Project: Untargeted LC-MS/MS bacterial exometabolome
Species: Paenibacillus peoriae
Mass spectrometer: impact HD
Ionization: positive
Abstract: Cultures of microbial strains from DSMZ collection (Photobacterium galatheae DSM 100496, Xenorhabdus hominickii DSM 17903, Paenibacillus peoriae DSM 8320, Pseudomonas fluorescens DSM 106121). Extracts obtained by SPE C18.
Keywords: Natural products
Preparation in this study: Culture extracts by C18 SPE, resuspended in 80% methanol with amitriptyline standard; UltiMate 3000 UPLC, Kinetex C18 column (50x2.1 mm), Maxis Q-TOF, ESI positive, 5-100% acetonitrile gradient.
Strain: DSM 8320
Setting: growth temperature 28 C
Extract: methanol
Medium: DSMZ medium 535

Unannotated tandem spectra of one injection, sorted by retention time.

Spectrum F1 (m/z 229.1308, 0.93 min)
69.017 <5.3>
70.013 <34.0>
83.996 <8.0>
84.032 <6.5>
84.992 <8.5>
86.049 <63.6>
110.030 <5.2>
113.066 <13.9>
116.030 <100.0>
117.033 <6.2>
141.066 <26.6>
157.063 <4.5>
185.063 <15.6>
211.082 <4.9>

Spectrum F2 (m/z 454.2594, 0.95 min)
70.013 <9.2>
84.033 <4.9>
116.029 <6.2>
129.064 <36.6>
169.102 <5.1>
211.083 <4.6>
215.114 <100.0>
216.116 <11.3>
229.131 <8.9>
240.112 <13.3>
254.129 <6.7>
337.173 <6.1>
454.260 <12.3>

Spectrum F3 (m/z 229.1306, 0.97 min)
70.013 <33.7>
83.996 <7.9>
84.032 <4.6>
84.992 <6.9>
86.049 <62.2>
110.029 <4.1>
113.066 <13.4>
116.030 <100.0>
117.033 <5.7>
141.066 <22.9>
157.064 <4.5>
185.062 <14.3>

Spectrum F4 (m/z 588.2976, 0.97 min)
174.056 <5.2>
185.026 <5.1>
187.079 <67.0>
188.082 <7.0>
198.059 <7.4>
202.055 <58.7>
203.058 <4.5>
257.103 <9.6>
259.084 <11.4>
268.073 <12.1>
275.116 <10.5>
285.101 <100.0>
286.103 <14.2>
303.113 <71.0>
304.117 <9.5>
356.181 <8.1>
374.193 <4.9>
384.177 <27.2>
385.179 <6.5>
402.189 <8.9>

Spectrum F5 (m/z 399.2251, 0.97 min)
70.013 <6.9>
83.996 <5.9>
86.049 <18.2>
110.028 <5.8>
112.045 <9.0>
115.046 <8.0>
116.030 <24.4>
129.027 <17.9>
129.063 <3.7>
130.059 <4.2>
133.059 <4.0>
158.059 <52.6>
159.061 <4.0>
175.089 <36.3>
188.041 <12.0>
197.101 <79.0>
198.104 <8.5>
225.099 <6.1>
271.157 <7.4>
357.201 <4.1>
382.198 <4.5>
399.225 <100.0>

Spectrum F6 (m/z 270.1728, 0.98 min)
70.014 <4.1>
84.033 <9.8>
86.049 <7.3>
98.015 <23.8>
110.028 <11.1>
113.066 <8.3>
138.091 <10.2>
141.066 <17.7>
166.091 <13.0>
183.120 <69.2>
184.123 <6.6>
211.118 <100.0>
212.122 <11.7>
253.146 <5.5>
270.174 <16.2>

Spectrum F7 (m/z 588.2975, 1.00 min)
174.056 <5.0>
185.026 <5.6>
187.079 <64.3>
188.082 <6.3>
198.060 <6.3>
202.055 <59.9>
203.058 <5.0>
257.103 <8.7>
259.083 <11.0>
268.073 <12.8>
275.116 <9.2>
285.101 <100.0>
286.103 <14.9>
303.113 <65.9>
304.116 <9.0>
356.180 <7.8>
374.192 <4.7>
384.177 <25.4>
385.180 <5.5>
402.189 <9.2>

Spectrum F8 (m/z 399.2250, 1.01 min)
70.013 <8.3>
83.997 <10.8>
84.033 <6.8>
86.049 <30.2>
110.029 <20.2>
112.044 <12.4>
115.045 <9.1>
116.029 <24.7>
129.028 <16.2>
129.063 <13.8>
146.025 <15.0>
158.059 <54.3>
159.058 <8.0>
175.088 <43.1>
188.042 <59.6>
189.046 <10.5>
197.100 <86.3>
198.102 <8.8>
205.071 <13.3>
225.100 <6.9>
271.157 <8.4>
399.225 <100.0>

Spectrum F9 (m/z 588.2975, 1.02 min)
129.063 <5.0>
174.056 <5.3>
185.027 <4.5>
187.079 <64.3>
188.082 <7.2>
198.060 <6.6>
202.055 <55.6>
203.058 <5.0>
257.104 <9.1>
259.083 <11.0>
268.073 <13.0>
275.116 <9.8>
285.102 <100.0>
286.102 <13.8>
303.113 <65.4>
304.116 <9.4>
356.181 <7.8>
374.192 <4.4>
384.178 <23.7>
385.180 <6.3>
402.189 <8.5>

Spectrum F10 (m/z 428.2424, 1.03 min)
70.013 <8.7>
86.049 <8.3>
130.012 <13.3>
147.041 <49.1>
157.100 <15.4>
188.042 <8.5>
227.079 <11.6>
244.107 <100.0>
245.110 <12.0>

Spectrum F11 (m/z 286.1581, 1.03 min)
70.013 <66.6>
82.004 <10.5>
83.012 <7.2>
84.033 <11.1>
86.048 <9.5>
110.029 <100.0>
111.031 <7.0>
116.030 <12.1>
120.040 <35.5>
127.048 <64.7>
129.064 <10.5>
130.027 <6.4>
146.024 <6.0>
147.027 <5.9>
155.048 <24.3>
166.029 <8.1>
189.046 <8.9>
212.092 <29.1>
213.097 <5.3>
229.132 <41.7>
257.120 <10.1>
268.088 <5.6>

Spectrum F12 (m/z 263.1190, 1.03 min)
70.013 <63.7>
83.997 <24.0>
84.032 <23.8>
86.049 <75.9>
110.029 <92.9>
120.041 <9.8>
129.064 <25.6>
130.048 <24.3>
132.043 <18.9>
144.045 <40.1>
147.078 <46.3>
156.044 <12.9>
157.100 <58.8>
159.059 <48.2>
167.051 <8.7>
170.029 <17.8>
195.048 <9.4>
226.130 <15.1>
227.090 <25.4>
244.144 <100.0>
245.146 <10.0>
263.119 <12.0>

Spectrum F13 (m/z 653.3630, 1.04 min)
84.032 <6.5>
129.064 <100.0>
130.067 <6.7>
169.102 <22.6>
189.096 <5.1>
197.101 <26.9>
240.076 <5.3>
240.112 <14.7>
244.107 <27.8>
245.111 <5.2>
286.158 <53.0>
287.161 <7.6>
325.209 <6.7>
351.154 <10.2>
368.181 <10.7>
414.262 <8.8>
465.238 <16.1>
536.316 <9.2>
537.323 <4.3>
564.312 <24.1>
565.313 <8.4>
653.363 <95.7>

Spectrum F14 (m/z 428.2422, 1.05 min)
70.013 <9.4>
86.049 <8.4>
130.012 <14.2>
147.041 <51.7>
157.100 <13.5>
227.078 <11.1>
244.107 <100.0>
245.110 <12.4>

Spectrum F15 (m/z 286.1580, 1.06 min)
70.014 <82.6>
83.997 <5.9>
84.032 <8.4>
86.049 <11.8>
110.029 <77.1>
111.030 <4.9>
116.030 <11.8>
120.041 <27.6>
127.048 <100.0>
128.034 <5.0>
128.049 <5.9>
129.063 <8.0>
155.048 <25.7>
156.045 <5.1>
166.029 <5.2>
173.061 <5.6>
183.119 <6.8>
212.092 <16.6>
213.095 <5.8>
229.130 <50.2>
230.133 <6.1>
257.119 <8.8>

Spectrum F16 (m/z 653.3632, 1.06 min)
84.033 <6.5>
129.064 <93.1>
130.066 <6.6>
169.102 <22.8>
189.094 <4.8>
197.101 <25.9>
240.075 <5.7>
240.111 <13.2>
244.107 <31.3>
245.112 <3.9>
286.158 <59.0>
287.160 <10.2>
325.208 <6.8>
351.153 <10.5>
368.182 <11.1>
414.261 <11.6>
465.240 <15.2>
536.316 <12.2>
564.312 <24.3>
565.316 <8.3>
653.363 <100.0>

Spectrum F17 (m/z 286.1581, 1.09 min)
70.013 <91.0>
71.016 <4.2>
83.012 <4.9>
84.033 <12.6>
86.048 <9.7>
110.029 <65.8>
116.030 <13.0>
120.041 <15.4>
127.048 <100.0>
128.051 <5.1>
129.065 <11.1>
143.081 <4.1>
155.048 <23.9>
166.028 <4.5>
183.120 <5.7>
212.093 <15.4>
229.131 <54.8>
230.134 <7.2>

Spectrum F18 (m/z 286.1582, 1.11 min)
70.013 <85.1>
71.017 <4.7>
83.996 <4.5>
84.032 <10.2>
86.049 <15.9>
110.029 <54.1>
116.030 <13.0>
120.040 <16.0>
127.048 <100.0>
129.064 <11.9>
130.048 <4.0>
155.048 <26.8>
156.043 <5.8>
173.062 <9.1>
183.121 <5.7>
212.092 <9.4>
229.131 <50.3>
230.132 <5.8>

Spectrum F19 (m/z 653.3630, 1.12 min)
84.033 <6.5>
129.064 <88.1>
130.067 <6.8>
169.102 <23.9>
189.095 <4.8>
197.101 <26.0>
240.075 <5.7>
240.111 <13.9>
244.107 <27.7>
286.158 <52.8>
287.162 <8.7>
325.209 <6.9>
351.153 <10.0>
368.181 <11.2>
414.262 <10.9>
465.239 <16.9>
466.244 <4.2>
467.254 <3.6>
536.316 <11.4>
564.311 <23.4>
565.315 <7.2>
653.363 <100.0>

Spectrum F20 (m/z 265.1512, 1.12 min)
70.013 <25.6>
83.996 <4.9>
84.033 <24.1>
86.049 <29.1>
110.029 <14.4>
120.041 <4.1>
129.064 <100.0>
130.048 <7.8>
130.066 <7.1>
147.078 <16.5>
157.100 <17.4>
187.079 <32.2>
212.115 <6.1>
224.152 <6.9>
226.131 <4.8>
230.126 <17.2>
244.144 <31.4>
245.146 <4.6>

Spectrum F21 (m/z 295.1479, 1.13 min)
70.013 <11.8>
83.997 <12.6>
84.032 <14.4>
86.049 <95.5>
95.015 <7.9>
110.029 <35.1>
119.009 <10.0>
120.042 <28.8>
123.004 <18.2>
129.064 <23.4>
136.039 <100.0>
137.043 <10.6>
146.025 <8.3>
147.011 <10.8>
147.027 <11.4>
156.043 <7.9>
165.022 <43.0>
182.051 <26.9>
188.040 <11.6>
189.045 <19.1>
202.105 <8.4>
219.134 <8.4>

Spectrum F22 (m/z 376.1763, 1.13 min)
70.013 <38.0>
84.032 <5.9>
86.049 <7.3>
110.029 <10.6>
116.030 <36.7>
120.040 <6.1>
125.032 <5.3>
129.064 <8.3>
130.012 <5.5>
136.039 <100.0>
137.042 <8.7>
147.041 <6.0>
156.043 <4.6>
181.068 <5.1>
229.131 <9.7>
233.105 <99.0>
234.109 <12.9>
239.117 <10.9>
261.103 <8.0>
279.115 <20.4>
312.176 <12.9>

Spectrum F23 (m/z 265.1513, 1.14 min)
70.013 <25.7>
83.996 <5.6>
84.033 <24.8>
86.049 <31.3>
110.029 <15.0>
129.064 <100.0>
130.048 <9.0>
130.067 <5.9>
139.050 <4.1>
147.078 <12.7>
157.100 <17.8>
187.079 <31.9>
197.138 <4.2>
212.114 <8.3>
224.151 <5.4>
226.131 <6.4>
230.126 <16.1>
244.143 <30.0>

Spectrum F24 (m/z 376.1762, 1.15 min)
70.013 <39.0>
86.049 <5.5>
110.029 <5.8>
116.030 <38.9>
119.009 <4.4>
129.063 <4.7>
136.039 <100.0>
137.042 <7.7>
153.067 <5.1>
229.131 <7.1>
233.105 <96.4>
234.109 <11.2>
239.117 <6.6>
261.103 <7.5>
279.116 <19.2>
312.175 <7.8>

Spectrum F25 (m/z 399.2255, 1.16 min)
70.013 <6.1>
83.996 <4.6>
86.049 <20.2>
110.029 <4.4>
112.045 <8.4>
115.045 <6.7>
116.030 <26.6>
129.027 <4.8>
129.064 <4.0>
130.059 <4.1>
141.030 <4.1>
156.080 <5.4>
158.059 <46.1>
175.088 <35.8>
197.101 <55.3>
198.103 <6.3>
201.096 <3.6>
225.101 <5.1>
271.157 <8.6>
357.199 <4.6>
382.199 <6.2>
399.226 <100.0>

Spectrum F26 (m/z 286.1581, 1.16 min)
70.013 <94.0>
82.005 <6.8>
83.012 <8.2>
83.996 <5.7>
84.033 <16.7>
86.049 <29.3>
110.029 <100.0>
111.032 <7.1>
116.030 <18.4>
120.040 <27.3>
127.048 <80.4>
128.050 <7.5>
129.064 <19.7>
136.038 <7.5>
155.047 <32.0>
156.045 <8.1>
166.028 <7.9>
173.060 <15.2>
183.118 <6.6>
212.093 <27.5>
229.131 <45.8>
257.119 <7.4>

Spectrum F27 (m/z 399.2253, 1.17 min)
70.013 <5.9>
83.996 <4.7>
86.049 <18.8>
110.029 <5.8>
112.045 <10.1>
115.045 <6.0>
116.029 <23.2>
129.027 <3.7>
130.060 <3.5>
141.030 <4.1>
156.079 <4.0>
158.059 <45.0>
159.062 <3.7>
175.088 <36.1>
197.101 <53.6>
198.104 <7.0>
201.096 <3.6>
225.099 <5.6>
271.158 <10.8>
357.201 <3.8>
382.199 <5.6>
399.226 <100.0>

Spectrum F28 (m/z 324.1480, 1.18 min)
70.013 <12.4>
110.029 <11.2>
112.044 <7.9>
120.041 <33.0>
129.064 <4.6>
155.055 <5.2>
156.042 <6.5>
164.061 <5.1>
178.060 <6.8>
183.120 <6.8>
195.054 <4.8>
200.124 <13.6>
210.063 <9.0>
213.062 <10.3>
219.124 <4.8>
229.131 <8.7>
255.088 <6.9>
269.143 <8.8>
271.133 <5.3>
272.116 <100.0>
273.119 <10.6>
292.148 <7.1>

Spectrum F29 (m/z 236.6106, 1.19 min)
70.013 <22.8>
84.033 <22.8>
91.008 <8.2>
98.931 <6.0>
103.011 <7.1>
110.028 <13.4>
116.945 <5.1>
118.025 <6.6>
119.033 <66.2>
120.039 <25.0>
127.047 <16.0>
129.064 <14.0>
130.030 <40.8>
147.078 <15.8>
150.934 <4.9>
153.068 <13.0>
158.031 <5.5>
167.087 <6.1>
172.081 <26.4>
190.094 <100.0>
191.097 <11.0>
235.095 <5.7>

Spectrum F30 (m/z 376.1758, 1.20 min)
70.013 <41.4>
110.029 <4.1>
116.029 <38.4>
136.038 <100.0>
137.042 <8.1>
233.105 <92.9>
234.107 <9.4>
261.103 <7.5>
279.115 <18.4>

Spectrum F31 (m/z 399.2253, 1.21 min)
70.013 <5.6>
83.996 <5.0>
86.048 <19.4>
110.029 <4.6>
112.045 <6.6>
115.045 <6.4>
116.030 <24.9>
129.028 <3.9>
130.058 <4.3>
133.060 <3.0>
141.030 <3.9>
156.079 <5.4>
158.059 <47.3>
159.061 <2.9>
175.088 <39.3>
197.101 <56.9>
198.103 <8.1>
225.099 <6.6>
271.157 <8.4>
357.203 <3.3>
382.199 <6.0>
399.226 <100.0>

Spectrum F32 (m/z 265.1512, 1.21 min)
70.013 <30.4>
83.996 <6.7>
84.032 <24.8>
86.049 <51.3>
110.029 <17.0>
122.031 <4.7>
129.064 <100.0>
130.048 <13.9>
130.066 <7.0>
147.077 <26.2>
155.084 <4.1>
157.100 <24.7>
167.085 <4.2>
187.078 <31.9>
195.085 <5.5>
212.114 <7.8>
224.152 <5.2>
226.131 <7.2>
230.126 <14.2>
244.144 <45.8>
245.145 <5.3>

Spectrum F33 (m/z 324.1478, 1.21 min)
70.013 <14.7>
110.029 <13.7>
112.045 <6.3>
120.041 <25.6>
129.065 <6.1>
155.054 <6.5>
156.043 <6.4>
178.061 <9.3>
183.094 <4.8>
183.119 <8.4>
200.123 <15.2>
210.063 <6.7>
213.063 <9.8>
227.090 <4.6>
229.131 <7.8>
244.118 <4.9>
255.088 <6.6>
269.143 <8.1>
271.132 <5.0>
272.116 <100.0>
273.119 <11.2>
292.147 <7.6>

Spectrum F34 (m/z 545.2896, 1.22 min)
70.013 <5.2>
74.009 <4.2>
119.041 <22.6>
153.068 <4.5>
171.081 <6.1>
181.067 <4.6>
195.048 <10.4>
199.080 <7.6>
202.092 <8.8>
212.077 <4.1>
213.062 <7.8>
215.114 <100.0>
216.117 <12.3>
230.090 <76.7>
231.093 <8.8>
298.159 <7.2>
314.118 <4.4>
316.171 <23.4>
331.147 <21.6>
527.279 <5.3>

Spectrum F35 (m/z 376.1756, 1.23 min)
70.013 <39.3>
110.029 <4.4>
116.030 <39.3>
136.039 <100.0>
137.042 <9.4>
233.105 <86.2>
234.109 <11.0>
261.103 <7.3>
279.116 <18.3>

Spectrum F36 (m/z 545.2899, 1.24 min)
70.013 <6.6>
119.041 <21.8>
171.081 <5.4>
195.048 <10.6>
199.080 <7.1>
202.091 <8.5>
212.078 <4.7>
213.062 <8.4>
215.114 <100.0>
216.117 <12.0>
230.090 <72.4>
231.092 <8.3>
298.160 <6.1>
316.171 <22.4>
331.147 <20.6>
527.279 <5.5>

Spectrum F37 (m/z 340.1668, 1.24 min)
70.013 <26.0>
83.996 <7.4>
86.049 <14.6>
110.029 <100.0>
130.011 <20.8>
147.041 <33.5>
155.059 <57.0>
186.058 <15.4>
221.079 <7.8>
227.079 <26.6>
244.107 <37.5>
244.144 <8.1>
248.092 <12.3>
249.077 <29.7>
266.105 <85.9>
267.108 <12.1>
287.108 <9.3>
288.092 <29.3>
305.119 <47.2>
306.110 <9.7>
323.131 <89.8>
324.134 <13.3>

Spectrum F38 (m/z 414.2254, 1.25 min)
70.013 <11.0>
86.049 <8.5>
130.011 <16.7>
143.082 <20.1>
147.041 <57.9>
227.079 <13.1>
244.107 <100.0>
245.110 <10.1>

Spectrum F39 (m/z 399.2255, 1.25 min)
70.013 <14.6>
83.996 <6.2>
84.032 <5.3>
86.049 <28.5>
110.028 <21.9>
112.045 <13.0>
115.046 <9.0>
116.030 <32.2>
129.064 <13.1>
130.059 <5.3>
141.030 <4.9>
156.042 <5.9>
156.078 <6.8>
158.059 <49.4>
175.088 <37.9>
197.101 <62.9>
198.104 <7.9>
213.099 <6.1>
225.099 <8.8>
271.158 <9.1>
382.200 <9.5>
399.226 <100.0>

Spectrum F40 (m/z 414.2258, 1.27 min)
70.013 <12.0>
86.049 <8.1>
130.012 <17.9>
143.082 <19.6>
147.041 <60.3>
227.079 <12.2>
244.107 <100.0>
245.110 <11.8>

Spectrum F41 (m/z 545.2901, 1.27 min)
74.009 <4.4>
119.041 <22.5>
153.069 <4.2>
171.081 <5.3>
195.049 <11.5>
199.081 <6.8>
202.092 <8.9>
213.061 <8.4>
215.114 <100.0>
216.117 <12.0>
230.090 <67.8>
231.092 <7.8>
244.107 <4.4>
298.158 <5.8>
314.120 <4.1>
316.172 <21.6>
317.174 <4.1>
331.147 <20.2>
527.279 <5.0>

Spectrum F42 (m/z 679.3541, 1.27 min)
110.029 <32.6>
147.041 <4.0>
155.059 <27.4>
186.058 <6.1>
244.107 <54.1>
245.110 <6.7>
248.092 <4.6>
249.077 <15.2>
266.105 <61.8>
267.108 <8.7>
288.091 <4.2>
299.155 <8.2>
305.119 <10.9>
323.131 <38.9>
324.133 <6.7>
373.188 <4.3>
408.226 <44.5>
409.230 <9.4>
436.223 <97.4>
437.226 <23.4>
542.292 <4.5>
679.355 <100.0>

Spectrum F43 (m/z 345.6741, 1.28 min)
70.012 <15.2>
84.032 <24.8>
86.049 <79.4>
110.029 <32.4>
128.068 <9.1>
129.064 <63.1>
130.048 <38.9>
142.087 <10.7>
147.077 <49.4>
155.047 <8.5>
157.064 <16.4>
173.097 <100.0>
174.100 <9.0>
187.115 <16.9>
201.097 <15.1>
205.074 <9.4>
209.066 <9.3>
226.095 <11.0>
244.107 <15.3>
244.143 <9.5>
262.119 <90.0>
263.124 <8.9>

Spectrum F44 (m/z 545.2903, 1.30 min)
70.013 <5.4>
74.009 <4.2>
119.041 <25.9>
153.067 <4.5>
171.081 <5.8>
181.067 <4.3>
195.048 <12.2>
199.080 <6.5>
202.091 <9.9>
213.061 <7.5>
215.114 <100.0>
216.117 <12.2>
230.090 <70.4>
231.093 <8.2>
244.107 <7.1>
298.159 <7.1>
316.172 <21.4>
317.174 <5.5>
331.147 <20.3>
527.278 <4.6>

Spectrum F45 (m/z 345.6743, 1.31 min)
70.013 <7.6>
84.033 <23.2>
86.048 <84.6>
110.029 <20.7>
129.064 <56.2>
130.048 <44.9>
142.086 <12.9>
147.078 <52.6>
155.084 <8.0>
156.044 <7.8>
157.064 <11.4>
173.097 <100.0>
174.102 <9.6>
185.026 <12.5>
187.116 <14.1>
201.096 <17.5>
209.066 <8.9>
226.095 <16.2>
244.108 <14.9>
245.090 <9.7>
262.119 <97.4>
263.123 <13.9>

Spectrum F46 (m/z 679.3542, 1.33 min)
110.029 <33.8>
147.041 <5.1>
155.059 <29.0>
186.058 <7.1>
244.107 <58.9>
245.110 <7.4>
248.093 <4.5>
249.077 <15.5>
266.105 <65.4>
267.107 <10.0>
271.157 <5.6>
299.155 <9.6>
305.119 <13.5>
323.131 <41.7>
324.135 <7.5>
373.188 <5.1>
408.226 <45.7>
409.229 <11.4>
436.223 <99.5>
437.225 <22.3>
542.290 <4.5>
679.354 <100.0>

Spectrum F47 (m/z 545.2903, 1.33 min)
70.013 <5.1>
74.009 <4.2>
119.041 <21.6>
153.068 <4.6>
171.081 <5.3>
195.048 <12.8>
199.080 <8.1>
202.091 <8.8>
212.078 <4.7>
213.061 <8.0>
215.114 <100.0>
216.117 <11.9>
230.090 <68.8>
231.093 <8.8>
244.107 <13.2>
298.160 <5.7>
316.171 <24.8>
331.146 <21.7>
527.280 <5.7>

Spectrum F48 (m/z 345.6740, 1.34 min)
84.032 <24.7>
86.049 <78.1>
101.026 <7.1>
110.029 <19.8>
128.068 <9.4>
129.064 <56.2>
130.048 <36.6>
142.086 <16.1>
147.077 <50.8>
157.063 <9.0>
173.097 <100.0>
174.100 <8.0>
185.026 <9.3>
187.115 <13.5>
201.097 <19.0>
203.040 <10.0>
209.065 <7.4>
226.093 <9.5>
244.107 <10.8>
245.092 <9.6>
262.119 <82.3>
263.123 <12.1>

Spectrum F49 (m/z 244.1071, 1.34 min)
70.013 <58.1>
83.996 <100.0>
84.033 <35.7>
86.049 <96.4>
103.011 <8.5>
110.029 <24.7>
120.041 <32.8>
125.033 <10.1>
129.027 <30.4>
129.063 <18.1>
130.013 <12.9>
130.026 <12.7>
130.048 <13.4>
141.066 <7.7>
147.076 <10.1>
152.072 <7.9>
156.045 <7.7>
169.102 <10.3>
181.067 <28.8>
197.066 <7.7>
197.101 <80.8>
225.098 <10.8>

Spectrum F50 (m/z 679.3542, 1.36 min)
110.029 <30.5>
147.040 <4.6>
155.059 <27.5>
186.058 <7.1>
244.107 <57.6>
245.111 <6.4>
248.093 <4.2>
249.077 <15.7>
266.105 <64.6>
267.108 <9.4>
271.158 <3.9>
299.154 <9.3>
305.119 <14.6>
323.131 <39.1>
324.134 <6.8>
373.188 <4.8>
408.226 <42.6>
409.229 <9.8>
436.223 <94.3>
437.226 <22.9>
679.355 <100.0>

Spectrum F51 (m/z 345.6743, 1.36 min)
72.029 <13.7>
84.033 <40.8>
86.049 <84.3>
110.029 <27.9>
128.067 <11.6>
129.064 <73.5>
130.048 <41.9>
142.086 <14.7>
147.078 <57.3>
155.085 <12.6>
156.043 <12.0>
157.064 <15.1>
173.098 <100.0>
183.083 <13.3>
185.028 <13.9>
187.115 <13.9>
201.096 <17.8>
226.096 <12.0>
244.108 <12.0>
245.090 <11.4>
262.120 <90.0>
263.122 <12.7>

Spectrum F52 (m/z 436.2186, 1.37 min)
70.013 <13.4>
84.033 <12.0>
86.049 <10.8>
110.029 <39.6>
129.064 <12.6>
136.039 <13.0>
138.016 <8.9>
147.042 <10.0>
156.104 <23.7>
203.076 <9.5>
211.080 <26.4>
213.097 <10.0>
221.078 <9.7>
244.108 <14.0>
249.077 <9.9>
266.096 <11.6>
290.128 <8.2>
308.142 <100.0>
309.146 <20.7>
391.185 <85.1>
392.190 <17.2>
419.181 <26.8>

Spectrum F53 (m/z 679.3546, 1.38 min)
110.029 <36.8>
147.042 <6.5>
155.059 <29.5>
186.059 <8.9>
244.107 <63.7>
245.110 <8.6>
248.093 <5.2>
249.077 <16.6>
266.105 <71.8>
267.108 <10.8>
271.159 <4.8>
299.153 <9.1>
305.119 <14.6>
323.131 <45.6>
324.134 <6.5>
373.187 <4.0>
408.227 <48.6>
409.230 <11.3>
436.223 <98.0>
437.225 <22.3>
662.328 <4.0>
679.355 <100.0>

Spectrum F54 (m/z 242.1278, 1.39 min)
69.018 <5.3>
70.013 <15.7>
83.996 <89.3>
84.033 <18.2>
86.049 <95.5>
87.052 <5.5>
98.931 <7.0>
110.029 <16.9>
113.066 <5.4>
116.944 <6.0>
120.041 <11.2>
129.028 <17.2>
130.014 <5.1>
141.030 <6.7>
141.066 <12.3>
152.073 <9.9>
169.102 <22.7>
180.081 <6.7>
181.068 <7.7>
197.101 <100.0>
198.105 <10.8>
225.099 <8.4>

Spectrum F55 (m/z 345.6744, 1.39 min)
70.013 <21.6>
72.029 <13.5>
84.033 <60.6>
86.049 <100.0>
87.992 <15.0>
110.029 <62.3>
129.064 <97.5>
130.048 <42.4>
134.007 <15.4>
147.077 <56.8>
157.065 <15.1>
173.098 <93.2>
183.084 <14.7>
187.115 <19.9>
197.102 <24.1>
201.096 <17.5>
213.063 <16.2>
226.097 <24.8>
229.096 <14.9>
244.109 <14.5>
262.120 <80.0>
304.108 <49.3>

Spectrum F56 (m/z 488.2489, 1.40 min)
70.013 <6.3>
84.033 <5.4>
104.009 <6.1>
129.064 <15.5>
130.048 <9.2>
141.066 <5.9>
146.028 <19.5>
147.078 <23.6>
169.066 <5.1>
174.028 <23.7>
226.131 <10.4>
244.143 <100.0>
245.072 <4.3>
245.147 <14.2>
315.188 <14.9>
486.260 <5.8>
488.249 <26.1>

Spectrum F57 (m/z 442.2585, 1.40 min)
70.013 <25.6>
86.049 <16.4>
110.029 <10.6>
129.064 <8.6>
133.023 <17.1>
147.041 <18.4>
169.102 <100.0>
170.106 <10.4>
173.096 <10.2>
183.119 <21.4>
197.101 <51.5>
198.103 <7.3>
211.118 <23.0>
213.062 <8.9>
213.098 <12.7>
227.079 <15.1>
230.090 <36.8>
232.105 <19.5>
244.108 <37.8>
329.167 <40.9>
330.171 <6.4>
442.257 <10.5>

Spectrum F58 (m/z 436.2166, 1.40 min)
86.049 <9.7>
110.029 <48.3>
120.041 <8.9>
129.064 <17.3>
136.038 <11.9>
155.057 <7.6>
156.045 <10.9>
156.105 <25.9>
211.079 <30.5>
213.100 <7.6>
221.076 <11.4>
235.094 <8.1>
244.107 <12.7>
244.143 <7.2>
249.077 <10.0>
266.099 <11.6>
308.142 <100.0>
309.145 <17.5>
314.065 <11.6>
391.186 <76.6>
392.192 <9.7>
419.184 <24.1>

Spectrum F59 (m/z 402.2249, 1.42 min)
72.029 <20.9>
86.049 <45.9>
87.008 <4.6>
110.029 <7.9>
116.030 <5.6>
129.064 <63.8>
130.067 <5.0>
133.023 <100.0>
134.026 <6.1>
143.082 <18.4>
157.063 <21.5>
158.061 <6.2>
171.082 <59.5>
172.085 <5.2>
175.088 <5.2>
197.102 <7.9>
215.076 <9.9>
232.105 <16.6>
289.132 <5.3>
298.091 <8.9>
316.102 <15.9>
400.229 <6.6>

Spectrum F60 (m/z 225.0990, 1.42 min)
70.013 <18.7>
83.996 <100.0>
84.033 <30.8>
84.998 <7.9>
86.049 <42.2>
92.998 <6.8>
110.029 <33.9>
112.031 <8.5>
113.066 <20.9>
116.029 <9.3>
120.039 <9.0>
125.032 <13.4>
129.064 <9.6>
139.965 <10.4>
140.979 <7.8>
141.066 <33.0>
144.050 <7.5>
157.981 <11.3>
169.103 <13.5>
179.087 <15.4>
197.100 <31.2>
209.102 <7.2>

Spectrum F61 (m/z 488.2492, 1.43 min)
70.012 <5.5>
84.032 <4.2>
104.010 <5.1>
129.064 <15.2>
130.048 <10.2>
141.066 <5.3>
146.028 <19.4>
147.077 <28.4>
174.027 <25.9>
217.108 <4.1>
225.100 <5.3>
226.130 <10.7>
244.143 <100.0>
245.074 <6.8>
245.147 <13.7>
315.187 <13.4>
486.262 <6.2>
488.250 <23.9>

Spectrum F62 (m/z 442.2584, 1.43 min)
70.013 <20.8>
86.048 <14.4>
110.029 <8.5>
116.030 <6.4>
129.065 <6.4>
133.023 <14.1>
147.041 <8.3>
169.102 <100.0>
170.106 <9.7>
183.120 <17.6>
197.101 <58.4>
211.119 <23.7>
213.099 <10.7>
227.079 <5.8>
230.091 <22.5>
231.074 <6.3>
232.106 <23.1>
244.108 <15.1>
312.139 <7.3>
329.168 <46.6>
330.173 <6.4>
442.259 <11.5>

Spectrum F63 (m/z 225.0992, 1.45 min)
70.014 <14.9>
80.001 <6.4>
83.996 <100.0>
84.033 <22.1>
86.049 <41.5>
95.015 <8.4>
95.998 <7.3>
102.925 <13.3>
110.030 <30.0>
113.065 <6.9>
120.042 <17.8>
122.963 <6.1>
129.064 <9.1>
130.046 <7.2>
139.970 <6.5>
140.979 <8.6>
141.065 <11.9>
151.091 <9.3>
156.045 <7.1>
161.073 <7.1>
169.102 <12.4>
197.101 <26.0>
